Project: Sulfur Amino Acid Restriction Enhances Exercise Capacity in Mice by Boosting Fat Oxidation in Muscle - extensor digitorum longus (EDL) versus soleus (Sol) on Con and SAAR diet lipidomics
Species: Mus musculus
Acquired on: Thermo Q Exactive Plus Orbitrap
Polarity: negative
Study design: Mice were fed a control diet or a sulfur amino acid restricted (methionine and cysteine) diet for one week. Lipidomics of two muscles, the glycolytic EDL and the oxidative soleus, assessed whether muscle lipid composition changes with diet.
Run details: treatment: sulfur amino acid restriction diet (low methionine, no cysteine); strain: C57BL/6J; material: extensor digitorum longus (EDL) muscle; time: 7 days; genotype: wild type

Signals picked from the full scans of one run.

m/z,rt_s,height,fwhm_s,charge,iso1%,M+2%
435.203,359,1.0e6,39,1,25,-
803.392,359,6.3e5,17,1,42,-
303.160,359,1.9e5,28,-,-,-
407.012,359,1.7e5,6,-,-,-
718.315,359,1.3e5,13,-,-,-
479.251,359,1.3e5,17,-,-,-
503.227,359,1.2e5,13,-,-,-
558.241,359,1.2e5,11,-,-,-
877.429,361,2.3e5,17,-,-,-
765.331,361,2.3e5,15,-,-,-
411.158,361,1.5e5,38,-,-,-
647.269,361,1.2e5,17,-,-,-
298.943,361,1.1e5,11,-,-,-
235.098,362,4.0e5,18,-,-,-
201.150,362,3.7e5,14,-,-,-
393.214,362,3.5e5,56,-,-,-
273.171,362,2.1e5,29,-,-,-
475.984,362,2.1e5,15,-,-,-
693.292,362,1.6e5,15,-,-,-
212.137,362,1.2e5,6,-,-,-
617.259,364,7.2e5,18,1,29,36
268.192,364,3.9e5,13,-,-,-
314.148,364,2.5e5,11,-,-,-
544.225,364,2.0e5,27,-,-,-
644.278,364,1.9e5,15,-,-,-
361.166,364,1.2e5,39,-,-,-
353.234,364,1.1e5,8,-,-,-
449.204,365,3.5e5,17,-,-,-
473.987,365,2.6e5,15,-,-,-
455.169,366,6.1e5,38,-,-,-
545.219,366,2.5e5,29,-,-,-
309.135,366,1.5e5,36,-,-,-
455.188,369,1.3e5,39,-,-,-
421.209,371,1.3e5,44,-,-,-
490.018,372,5.3e5,17,1,26,99
494.011,372,1.9e5,11,-,-,-
286.174,372,1.5e5,11,-,-,-
531.204,372,1.3e5,14,-,-,-
317.197,372,1.2e5,15,-,-,-
411.179,373,4.5e5,20,-,-,-
529.206,373,3.4e5,31,-,-,-
256.192,373,2.1e5,7,-,-,-
321.135,373,1.6e5,8,-,-,-
453.169,375,2.0e5,17,-,-,-
383.129,375,2.0e5,20,-,-,-
497.182,375,1.6e5,14,-,-,-
381.132,376,6.1e5,21,-,-,-
457.149,376,2.3e5,8,-,-,-
287.150,376,1.7e5,32,-,-,-
556.225,378,2.3e5,21,-,-,-
575.248,378,2.3e5,51,-,-,-
383.173,378,1.7e5,18,-,-,-
399.160,378,1.7e5,28,-,-,-
361.188,378,1.6e5,48,-,-,-
537.359,378,1.6e5,10,-,-,-
669.334,379,1.2e6,15,1,38,-
427.234,379,6.7e5,37,-,-,-
397.164,379,5.2e5,22,-,-,-
743.371,379,4.6e5,18,-,-,-
509.223,379,2.8e5,14,-,-,-
463.211,379,2.6e5,7,-,-,-
375.203,379,1.8e5,49,-,-,-
631.275,380,1.1e6,15,1,33,30
705.312,380,4.1e5,11,-,-,-
467.250,380,3.2e5,52,-,-,-
472.204,380,2.2e5,8,-,-,-
436.228,382,3.9e5,19,-,-,-
485.216,382,3.7e5,56,-,-,-
726.364,382,2.9e5,14,-,-,-
543.258,382,2.7e5,19,-,-,-
587.249,382,2.0e5,11,-,-,-
547.234,383,4.7e5,13,-,-,-
287.187,383,4.6e5,25,-,-,-
270.208,383,4.5e5,7,-,-,-
471.164,383,3.2e5,6,-,-,-
621.274,383,2.4e5,13,-,-,-
525.291,383,2.1e5,14,-,-,-
584.301,383,2.1e5,13,-,-,-
545.237,385,1.1e6,13,-,-,-
481.185,385,6.4e5,14,-,-,-
687.301,385,6.0e5,31,-,-,-
629.259,385,4.0e5,18,-,-,-
449.195,385,3.8e5,10,-,-,-
513.211,385,3.6e5,20,-,-,-
572.257,385,3.4e5,13,-,-,-
763.353,385,3.4e5,11,-,-,-
391.198,385,2.9e5,14,-,-,-
585.233,385,2.7e5,7,-,-,-
609.277,385,2.5e5,15,-,-,-
457.208,385,2.4e5,25,-,-,-
727.376,386,9.1e5,19,1,43,-
445.209,386,8.8e5,26,-,-,-
725.360,386,7.6e5,31,-,-,-
411.239,386,7.4e5,51,-,-,-
689.318,386,7.0e5,17,-,-,-
555.222,386,6.7e5,37,-,-,-
357.228,386,6.5e5,62,-,-,-
287.223,386,6.2e5,12,-,-,-
268.192,386,5.4e5,7,-,-,-
510.219,386,5.1e5,35,-,-,-
